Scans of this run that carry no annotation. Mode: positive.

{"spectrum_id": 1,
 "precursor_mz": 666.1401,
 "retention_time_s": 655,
 "mz": [117.097, 389.254, 409.270, 438.291, 447.296, 467.313, 496.333, 505.337, 563.379, 621.419],
 "rel": [514, 807, 611, 630, 1000, 564, 448, 917, 795, 860]}

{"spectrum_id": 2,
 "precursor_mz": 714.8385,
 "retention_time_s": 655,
 "mz": [117.097, 175.138, 447.296, 453.296, 482.319, 505.336, 679.460, 709.473, 711.483, 711.818],
 "rel": [904, 768, 744, 751, 783, 876, 864, 750, 763, 1000]}

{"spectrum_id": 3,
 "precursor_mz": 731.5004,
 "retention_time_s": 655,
 "mz": [117.097, 417.267, 438.291, 446.288, 447.295, 475.309, 505.336, 563.377, 679.461, 731.501],
 "rel": [56, 66, 63, 56, 84, 62, 65, 57, 57, 1000]}

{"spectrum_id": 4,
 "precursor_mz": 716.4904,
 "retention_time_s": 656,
 "mz": [117.097, 409.270, 424.277, 438.290, 447.295, 453.296, 467.312, 563.377, 679.463, 716.491],
 "rel": [49, 45, 51, 46, 44, 53, 45, 45, 51, 1000]}

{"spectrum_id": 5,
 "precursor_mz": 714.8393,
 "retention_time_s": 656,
 "mz": [117.098, 175.138, 419.264, 424.276, 447.295, 453.294, 505.336, 651.432, 679.464, 709.472],
 "rel": [1000, 965, 808, 800, 868, 818, 799, 814, 835, 892]}

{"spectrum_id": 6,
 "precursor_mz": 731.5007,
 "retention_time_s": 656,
 "mz": [117.097, 417.268, 438.292, 446.290, 447.295, 475.309, 504.330, 505.337, 621.420, 731.501],
 "rel": [60, 56, 56, 64, 79, 61, 65, 57, 60, 1000]}

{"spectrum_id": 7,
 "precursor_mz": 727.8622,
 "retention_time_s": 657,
 "mz": [117.098, 175.138, 389.254, 446.289, 447.294, 475.309, 505.335, 563.377, 621.421, 725.489],
 "rel": [1000, 880, 788, 818, 979, 884, 850, 867, 787, 897]}

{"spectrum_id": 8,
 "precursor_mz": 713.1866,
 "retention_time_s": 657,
 "mz": [117.097, 409.269, 424.276, 438.292, 447.295, 453.296, 505.337, 621.420, 679.461, 709.473],
 "rel": [938, 761, 834, 742, 1000, 896, 753, 741, 840, 739]}

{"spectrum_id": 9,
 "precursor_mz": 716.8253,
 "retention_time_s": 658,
 "mz": [117.097, 419.264, 424.275, 438.291, 447.295, 453.295, 482.317, 511.338, 709.472, 716.825],
 "rel": [61, 57, 63, 60, 66, 63, 75, 59, 60, 1000]}

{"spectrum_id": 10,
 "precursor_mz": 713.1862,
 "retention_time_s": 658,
 "mz": [117.097, 389.255, 419.263, 424.275, 447.295, 453.296, 482.318, 621.422, 679.463, 709.475],
 "rel": [1000, 697, 730, 780, 978, 869, 828, 750, 834, 765]}

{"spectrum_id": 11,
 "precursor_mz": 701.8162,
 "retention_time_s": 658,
 "mz": [117.097, 389.253, 402.262, 433.279, 447.295, 489.322, 679.461, 682.135, 682.470, 701.815],
 "rel": [64, 66, 69, 61, 73, 60, 69, 61, 74, 1000]}

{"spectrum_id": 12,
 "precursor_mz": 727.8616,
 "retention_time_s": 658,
 "mz": [117.097, 175.138, 446.289, 447.294, 475.310, 505.336, 679.461, 701.816, 725.488, 725.823],
 "rel": [694, 747, 673, 866, 741, 762, 758, 695, 1000, 678]}

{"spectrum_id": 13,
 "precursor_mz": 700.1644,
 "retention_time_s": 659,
 "mz": [117.097, 175.138, 433.282, 447.295, 489.322, 621.421, 679.461, 696.812, 697.143, 697.477],
 "rel": [380, 340, 352, 421, 349, 407, 415, 674, 1000, 566]}

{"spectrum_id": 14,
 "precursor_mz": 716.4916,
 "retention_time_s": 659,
 "mz": [117.097, 389.254, 438.291, 447.295, 453.296, 482.316, 505.336, 511.339, 679.462, 716.492],
 "rel": [40, 37, 39, 41, 40, 46, 37, 39, 49, 1000]}

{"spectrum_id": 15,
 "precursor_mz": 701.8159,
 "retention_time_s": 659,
 "mz": [117.097, 409.272, 431.283, 447.296, 460.304, 467.312, 489.324, 505.338, 563.380, 701.816],
 "rel": [53, 58, 56, 63, 56, 46, 54, 45, 47, 1000]}

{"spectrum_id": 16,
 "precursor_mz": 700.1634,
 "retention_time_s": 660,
 "mz": [117.097, 175.138, 409.271, 431.281, 433.279, 438.291, 447.295, 505.337, 665.447, 697.144],
 "rel": [752, 710, 562, 671, 722, 635, 729, 645, 602, 1000]}

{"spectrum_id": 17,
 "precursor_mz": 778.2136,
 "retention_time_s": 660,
 "mz": [117.097, 157.128, 175.138, 233.180, 389.253, 447.295, 563.377, 737.505, 774.858, 775.191],
 "rel": [938, 591, 910, 561, 450, 500, 449, 440, 1000, 495]}

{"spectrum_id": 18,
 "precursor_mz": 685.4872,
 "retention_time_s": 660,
 "mz": [505.338, 667.458, 667.793, 682.134, 682.205, 682.467, 682.707, 682.803, 683.137, 683.471],
 "rel": [74, 157, 150, 531, 112, 1000, 77, 483, 247, 111]}

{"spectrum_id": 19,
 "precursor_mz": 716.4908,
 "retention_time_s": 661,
 "mz": [117.097, 409.271, 424.275, 438.291, 447.295, 453.297, 482.317, 679.462, 709.472, 716.491],
 "rel": [47, 41, 40, 43, 51, 43, 46, 40, 40, 1000]}

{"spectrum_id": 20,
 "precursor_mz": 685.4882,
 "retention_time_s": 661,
 "mz": [447.296, 505.336, 667.459, 667.793, 679.462, 682.135, 682.203, 682.466, 682.802, 683.140],
 "rel": [152, 129, 184, 163, 145, 607, 152, 1000, 591, 293]}

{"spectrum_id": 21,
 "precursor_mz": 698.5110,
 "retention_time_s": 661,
 "mz": [117.097, 431.282, 433.279, 447.295, 460.304, 467.313, 489.324, 505.338, 621.422, 679.461],
 "rel": [891, 927, 857, 1000, 954, 827, 855, 929, 900, 833]}

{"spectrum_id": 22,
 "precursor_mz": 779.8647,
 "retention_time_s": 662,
 "mz": [99.088, 117.097, 175.139, 409.270, 447.295, 461.294, 467.313, 548.355, 737.502, 779.864],
 "rel": [43, 62, 43, 37, 40, 41, 38, 41, 38, 1000]}

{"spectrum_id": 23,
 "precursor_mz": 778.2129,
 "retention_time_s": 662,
 "mz": [117.097, 157.128, 175.138, 447.298, 490.315, 505.337, 548.357, 621.420, 679.462, 774.851],
 "rel": [1000, 607, 743, 579, 549, 533, 562, 542, 561, 589]}

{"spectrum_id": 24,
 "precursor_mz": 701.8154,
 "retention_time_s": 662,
 "mz": [117.097, 409.270, 431.283, 433.279, 438.291, 447.295, 460.305, 489.324, 679.461, 701.815],
 "rel": [43, 43, 51, 46, 45, 50, 50, 47, 48, 1000]}

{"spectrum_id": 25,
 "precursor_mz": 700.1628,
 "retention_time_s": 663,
 "mz": [117.097, 175.138, 389.253, 433.280, 447.293, 491.320, 505.337, 621.420, 665.444, 679.460],
 "rel": [938, 758, 740, 816, 1000, 766, 889, 812, 722, 817]}

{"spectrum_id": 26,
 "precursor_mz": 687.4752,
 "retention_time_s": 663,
 "mz": [389.254, 409.270, 438.291, 447.295, 467.312, 496.332, 505.336, 621.421, 679.461, 687.473],
 "rel": [117, 126, 144, 139, 120, 125, 111, 119, 136, 1000]}

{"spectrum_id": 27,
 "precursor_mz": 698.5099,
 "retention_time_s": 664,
 "mz": [117.097, 389.254, 431.284, 438.290, 447.296, 460.304, 489.325, 621.420, 665.445, 679.461],
 "rel": [894, 821, 878, 829, 978, 1000, 857, 821, 877, 921]}

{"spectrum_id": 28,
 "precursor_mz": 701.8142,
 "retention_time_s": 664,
 "mz": [117.097, 389.255, 431.281, 438.290, 447.294, 460.304, 505.336, 621.419, 679.461, 701.814],
 "rel": [42, 42, 49, 45, 47, 45, 42, 42, 48, 1000]}

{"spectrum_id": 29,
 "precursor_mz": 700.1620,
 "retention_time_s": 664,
 "mz": [117.097, 175.138, 431.282, 433.279, 447.295, 460.303, 563.377, 621.421, 665.444, 679.460],
 "rel": [887, 803, 818, 778, 965, 759, 845, 816, 784, 1000]}

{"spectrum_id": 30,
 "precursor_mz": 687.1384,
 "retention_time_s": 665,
 "mz": [389.253, 409.270, 438.290, 447.295, 467.310, 505.336, 563.378, 621.417, 679.460, 687.138],
 "rel": [68, 81, 85, 89, 83, 79, 66, 73, 92, 1000]}

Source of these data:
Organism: Mus musculus
Instrument: impact
Preparation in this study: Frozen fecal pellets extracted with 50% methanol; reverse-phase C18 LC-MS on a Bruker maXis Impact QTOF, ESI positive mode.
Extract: 50% methanol
Health: Chagas disease (infected)
Time: day 14 post-infection
Infection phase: post
Treatment: Trypanosoma cruzi infection (CL+Luc)
Method: LC-MS C18 positive ESI, maXis Impact
Latitude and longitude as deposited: 32.84 N, 117.26 W
Material: feces
